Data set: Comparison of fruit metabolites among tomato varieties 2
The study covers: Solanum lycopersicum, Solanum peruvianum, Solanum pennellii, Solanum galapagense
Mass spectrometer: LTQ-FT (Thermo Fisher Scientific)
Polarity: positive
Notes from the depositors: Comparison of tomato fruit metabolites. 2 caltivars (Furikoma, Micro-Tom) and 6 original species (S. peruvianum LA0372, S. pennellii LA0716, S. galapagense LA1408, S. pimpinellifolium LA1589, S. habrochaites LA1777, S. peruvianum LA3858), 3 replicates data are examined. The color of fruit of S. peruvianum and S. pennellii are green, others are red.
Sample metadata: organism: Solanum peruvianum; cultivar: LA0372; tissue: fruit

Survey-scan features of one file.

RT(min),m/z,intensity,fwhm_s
52.94,235.180,6.4e5,16
52.94,376.038,5.5e5,16
52.97,1123.682,2.1e5,474
53.14,1124.685,1.5e5,480
53.17,379.040,6.4e4,9
53.32,235.180,6.2e5,43
53.32,376.038,5.1e5,16
53.44,236.184,8.7e4,9
53.62,376.038,4.9e5,24
53.62,236.184,8.5e4,16
53.74,378.036,4.7e5,7
53.83,235.181,6.2e5,14
53.86,376.038,5.2e5,25
53.89,235.181,5.7e5,7
53.98,235.180,6.2e5,24
54.32,376.038,4.9e5,32
54.32,379.039,7.0e4,26
54.35,235.181,6.1e5,6
54.35,236.184,8.5e4,25
54.51,235.181,5.5e5,10
54.51,376.039,4.4e5,8
54.60,235.180,6.1e5,25
54.70,236.184,7.0e4,16
54.74,714.552,6.8e5,33
54.80,378.036,4.5e5,8
54.97,236.184,9.9e4,25
55.03,609.286,1.0e6,16
55.06,376.039,1.1e6,14
55.06,380.034,3.2e5,5
55.09,235.181,7.9e5,19
55.09,540.614,3.2e5,13
55.11,380.033,2.5e5,8
55.19,308.001,7.9e5,13
55.19,610.286,5.1e5,30
55.19,311.995,2.2e5,11
55.19,810.898,7.1e4,30
55.19,810.380,5.6e4,19
55.22,235.181,6.0e5,6
55.22,553.264,5.9e4,14
55.25,308.001,5.3e5,12
55.30,311.002,6.6e4,9
55.40,235.181,2.3e5,9
55.50,309.998,5.8e5,34
55.58,376.041,5.7e4,11
55.61,311.996,1.4e5,5
55.63,610.283,3.0e5,8
55.68,308.002,4.2e5,5
55.79,308.001,4.9e5,9
55.79,235.181,2.6e5,19
55.79,311.995,1.4e5,30
55.79,376.039,5.5e4,11
55.87,308.002,4.7e5,6
56.18,235.181,2.9e5,46
56.18,267.951,8.1e4,45
56.21,311.995,2.3e5,55
56.21,265.954,8.6e4,34
56.21,540.614,7.3e4,6
56.21,376.039,6.1e4,65
56.23,308.001,7.6e5,22
56.23,235.181,3.2e5,6
56.47,309.998,5.5e5,25
56.47,267.951,6.6e4,19
56.47,265.954,6.3e4,41
56.50,308.001,6.0e5,21
56.79,308.002,3.7e5,6
56.81,309.999,3.9e5,8
